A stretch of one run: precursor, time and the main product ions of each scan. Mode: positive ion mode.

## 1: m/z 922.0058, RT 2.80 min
297.241 13; 416.409 11; 456.124 10; 459.171 18; 527.936 10; 553.002 10; 590.768 9; 596.216 12; 616.189 9; 622.059 9; 630.100 8; 651.093 12; 656.438 12; 665.660 13; 706.113 16; 730.740 10; 784.823 8; 788.310 18; 805.603 9; 842.448 7; 849.574 11; 922.012 100

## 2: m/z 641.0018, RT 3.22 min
149.053 18; 228.178 15; 230.113 11; 245.114 14; 251.107 16; 253.080 11; 272.166 13; 391.159 12; 411.222 11; 447.135 11; 469.216 13; 471.271 20; 477.983 11; 503.043 16; 540.017 14; 577.302 17; 578.308 13; 578.876 13; 593.032 18; 602.020 100; 603.036 16; 626.282 12

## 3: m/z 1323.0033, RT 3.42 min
101.064 13; 141.053 13; 159.055 13; 178.076 13; 183.069 15; 193.058 12; 201.082 12; 219.048 18; 219.089 100; 225.068 15; 251.110 17; 277.106 13; 295.083 13; 303.109 26; 327.115 20; 328.175 12; 378.160 12; 387.155 13; 419.145 12; 435.186 17; 437.170 46; 471.143 12

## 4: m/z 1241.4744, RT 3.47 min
109.029 35; 127.037 32; 159.063 16; 169.049 21; 177.084 15; 219.089 100; 220.074 14; 220.093 12; 295.082 18; 303.103 19; 327.117 14; 396.157 12; 405.142 15; 419.162 15; 437.161 23; 513.193 12; 583.318 16; 644.001 12; 778.561 12; 972.916 15; 1003.720 14; 1050.443 15

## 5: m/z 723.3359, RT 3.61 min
142.937 10; 194.049 15; 197.074 9; 213.085 10; 215.088 10; 227.171 10; 243.094 10; 282.077 10; 292.007 9; 293.078 8; 295.033 10; 313.151 9; 341.135 11; 373.160 100; 374.166 10; 375.152 9; 429.206 9; 456.182 10; 464.987 11; 518.183 10; 648.205 9; 721.358 9

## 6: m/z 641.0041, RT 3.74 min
133.106 33; 175.106 27; 227.192 26; 263.098 33; 281.096 25; 301.056 31; 321.962 23; 366.133 23; 397.048 22; 400.174 28; 427.196 25; 431.999 31; 441.261 35; 469.294 23; 500.782 50; 525.055 26; 533.027 23; 534.080 22; 540.513 22; 581.717 39; 602.014 100; 602.199 24

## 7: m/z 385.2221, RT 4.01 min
99.041 12; 105.069 12; 135.084 13; 144.112 13; 147.039 14; 157.108 13; 161.092 14; 167.069 18; 185.813 14; 209.127 13; 210.102 13; 237.863 12; 249.043 12; 262.134 14; 263.178 12; 268.100 14; 270.722 13; 274.171 12; 313.196 13; 327.060 16; 360.244 16; 385.218 100

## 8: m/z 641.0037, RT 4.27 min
105.037 43; 107.082 28; 140.071 34; 159.119 28; 185.099 33; 197.137 36; 227.108 33; 325.174 30; 325.838 25; 345.252 27; 353.079 29; 361.198 32; 415.656 37; 457.184 35; 463.238 25; 476.766 31; 478.223 27; 540.047 28; 563.169 25; 601.664 32; 602.035 100; 603.062 28

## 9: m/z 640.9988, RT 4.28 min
109.106 17; 164.982 19; 184.181 21; 299.131 17; 345.034 28; 368.130 25; 369.155 17; 377.166 27; 389.102 16; 395.032 24; 399.190 16; 408.069 19; 444.242 17; 465.142 18; 491.753 17; 497.352 15; 531.305 16; 536.135 16; 579.136 19; 602.024 100; 603.036 39; 637.984 15

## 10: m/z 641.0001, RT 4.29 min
128.987 13; 155.109 18; 226.979 14; 270.968 13; 284.136 18; 338.156 11; 339.147 13; 343.217 11; 417.173 11; 435.754 15; 457.221 15; 466.004 14; 498.179 14; 564.290 11; 568.731 12; 582.803 17; 602.015 100; 603.037 25; 603.798 12; 604.044 11; 639.380 12; 640.991 22

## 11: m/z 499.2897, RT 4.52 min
107.051 8; 133.100 9; 144.996 12; 171.027 11; 173.128 9; 181.093 10; 193.108 7; 227.049 11; 237.085 9; 266.074 9; 270.143 9; 274.098 9; 275.058 10; 309.112 9; 310.140 8; 312.160 14; 339.193 7; 379.198 10; 420.158 14; 433.206 9; 483.294 8; 499.283 100

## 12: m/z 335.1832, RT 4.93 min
111.044 59; 112.077 80; 119.087 57; 129.075 54; 147.052 45; 151.078 89; 162.009 49; 163.104 51; 191.185 62; 199.161 75; 204.981 58; 205.205 79; 212.113 40; 213.133 60; 217.172 100; 221.112 41; 224.135 57; 239.101 62; 245.179 63; 250.939 82; 296.197 85; 319.222 51

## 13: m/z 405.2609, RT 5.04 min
115.056 8; 124.992 8; 125.979 7; 126.023 12; 135.085 9; 143.086 8; 159.113 7; 160.115 7; 193.000 9; 193.126 7; 210.004 10; 218.153 9; 220.138 7; 223.133 8; 234.174 9; 237.054 9; 265.158 8; 344.254 8; 346.177 8; 403.219 18; 403.241 24; 405.255 100

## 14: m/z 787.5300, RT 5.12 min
127.071 4; 389.212 4; 402.236 6; 403.246 18; 405.260 100; 406.262 26; 421.241 6

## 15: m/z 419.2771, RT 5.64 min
135.075 11; 161.136 15; 168.083 12; 195.120 11; 197.133 23; 199.079 21; 199.112 11; 202.094 10; 206.108 11; 234.981 10; 243.002 10; 250.163 12; 255.100 10; 276.134 15; 285.152 12; 323.205 10; 331.149 12; 359.265 14; 361.254 11; 379.217 12; 417.261 37; 419.279 100

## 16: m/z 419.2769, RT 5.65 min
125.004 9; 131.082 7; 149.063 8; 153.072 8; 155.005 8; 161.016 11; 201.085 8; 211.058 7; 219.100 9; 235.127 10; 247.097 8; 277.084 7; 313.149 7; 331.142 7; 331.212 8; 338.171 7; 349.185 9; 373.174 8; 401.206 8; 402.165 9; 417.268 34; 419.280 100

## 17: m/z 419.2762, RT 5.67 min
119.083 14; 135.081 17; 153.004 11; 160.085 14; 168.904 17; 185.100 15; 189.154 13; 195.028 12; 201.092 15; 221.032 11; 271.107 12; 306.247 11; 307.157 15; 315.178 13; 319.177 15; 331.170 17; 357.257 11; 358.175 12; 371.217 11; 405.134 14; 417.259 43; 419.277 100

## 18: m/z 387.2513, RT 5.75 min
123.081 9; 146.105 8; 153.093 8; 180.159 9; 188.094 8; 189.161 8; 206.110 14; 212.131 8; 225.077 8; 245.910 7; 276.123 7; 283.210 8; 291.159 10; 294.232 7; 309.178 7; 310.179 6; 313.258 8; 332.261 6; 369.249 7; 371.210 11; 385.236 16; 387.256 100

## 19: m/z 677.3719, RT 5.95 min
147.116 3; 185.129 3; 201.091 2; 240.115 3; 247.238 3; 266.147 3; 276.054 3; 321.194 2; 347.174 3; 356.085 3; 384.184 3; 385.181 3; 385.230 7; 385.263 3; 387.248 5; 388.257 3; 401.126 3; 437.207 3; 515.321 11; 516.330 5; 545.259 3; 677.366 100

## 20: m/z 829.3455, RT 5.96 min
99.987 4; 155.074 4; 209.080 4; 281.095 4; 295.116 6; 299.107 5; 343.104 3; 367.133 12; 385.146 4; 387.261 4; 466.222 3; 467.193 14; 468.184 3; 472.183 4; 553.226 8; 557.230 8; 623.221 4; 639.264 9; 640.279 4; 643.273 5; 729.290 4; 829.349 100

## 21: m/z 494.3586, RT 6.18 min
98.098 88; 116.106 100; 125.097 14; 127.056 13; 165.090 12; 184.086 26; 187.100 12; 189.040 13; 196.073 69; 236.150 13; 258.171 17; 269.080 14; 277.115 12; 281.066 13; 322.321 15; 339.275 14; 340.292 12; 378.167 14; 404.220 12; 405.357 15; 417.192 12; 494.359 39

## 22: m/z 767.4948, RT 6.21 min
184.073 19; 193.089 5; 241.074 13; 255.091 4; 259.086 5; 383.222 10; 384.231 5; 385.234 44; 386.241 11; 387.254 100; 388.256 22; 389.264 10; 399.187 6; 401.265 6; 403.219 19; 403.246 15; 404.233 5; 404.265 5; 406.263 10; 417.271 5

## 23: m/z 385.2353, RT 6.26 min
97.069 8; 103.056 6; 105.069 11; 107.044 9; 109.099 8; 111.080 7; 132.090 8; 134.104 6; 163.150 6; 167.105 10; 178.080 8; 181.049 9; 193.051 12; 210.968 7; 219.115 7; 221.027 6; 251.172 8; 261.015 7; 337.205 7; 347.266 7; 367.168 6; 385.231 100

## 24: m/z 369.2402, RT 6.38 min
105.084 22; 123.077 22; 129.073 24; 131.086 22; 135.122 21; 139.083 25; 145.100 42; 146.100 20; 148.108 23; 149.104 46; 149.138 27; 179.142 31; 183.120 25; 197.135 22; 201.163 32; 241.197 22; 246.919 25; 303.260 23; 315.156 26; 351.234 30; 367.222 47; 369.245 100

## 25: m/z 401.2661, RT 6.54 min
119.086 16; 143.081 22; 157.097 17; 163.153 17; 172.124 15; 174.107 22; 188.114 15; 189.123 17; 197.147 19; 209.132 31; 229.154 17; 249.176 17; 256.222 15; 261.167 18; 265.153 16; 283.273 16; 313.184 19; 341.211 18; 381.161 17; 383.159 15; 385.182 28; 401.266 100

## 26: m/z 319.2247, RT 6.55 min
95.085 52; 107.084 64; 109.066 69; 110.977 55; 119.083 100; 121.101 59; 123.083 67; 131.083 59; 133.100 57; 134.107 64; 154.073 57; 159.071 69; 159.121 66; 161.133 48; 173.122 56; 179.143 46; 183.112 48; 189.121 62; 207.016 50; 221.150 51; 223.167 50; 270.081 54

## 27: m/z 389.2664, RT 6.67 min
95.084 15; 121.101 30; 131.094 14; 133.100 35; 145.097 12; 147.118 11; 149.099 17; 152.110 30; 159.116 24; 190.039 14; 195.118 21; 206.990 11; 207.034 16; 209.140 19; 211.149 13; 215.137 14; 219.101 50; 301.173 19; 346.270 68; 347.273 15; 369.212 49; 371.256 100

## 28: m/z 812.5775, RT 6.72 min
155.013 6; 294.317 67; 295.323 9; 312.327 29; 313.332 7; 349.272 33; 350.274 10; 369.243 10; 370.248 6; 392.299 6; 448.317 25; 449.329 8; 465.296 8; 466.328 100; 467.330 26

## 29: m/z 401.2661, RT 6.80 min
162.999 3; 165.001 4; 175.115 4; 193.080 4; 201.044 4; 210.141 4; 213.163 5; 216.174 3; 229.122 3; 249.163 3; 251.167 3; 251.930 3; 256.269 3; 271.176 4; 283.126 4; 299.196 4; 316.940 2; 365.295 3; 383.194 3; 384.299 4; 399.241 6; 401.268 100

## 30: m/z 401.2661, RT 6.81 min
121.103 10; 124.065 9; 131.088 11; 137.048 10; 139.058 9; 140.055 10; 148.086 10; 150.072 10; 157.973 9; 188.024 9; 189.135 11; 201.114 9; 229.202 8; 243.213 9; 252.101 11; 310.934 10; 313.159 9; 341.123 9; 355.290 9; 359.220 8; 368.221 10; 401.267 100

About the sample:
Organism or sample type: Oculina patagonica
Instrument: maXis
Setting: 28 °C
Material: coral tissue
Method: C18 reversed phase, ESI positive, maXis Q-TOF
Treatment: infected with both Vibrio species
Data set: Metabolomes from O. patagonica - V. mediterranei - V. coralliilyticus co-cultures
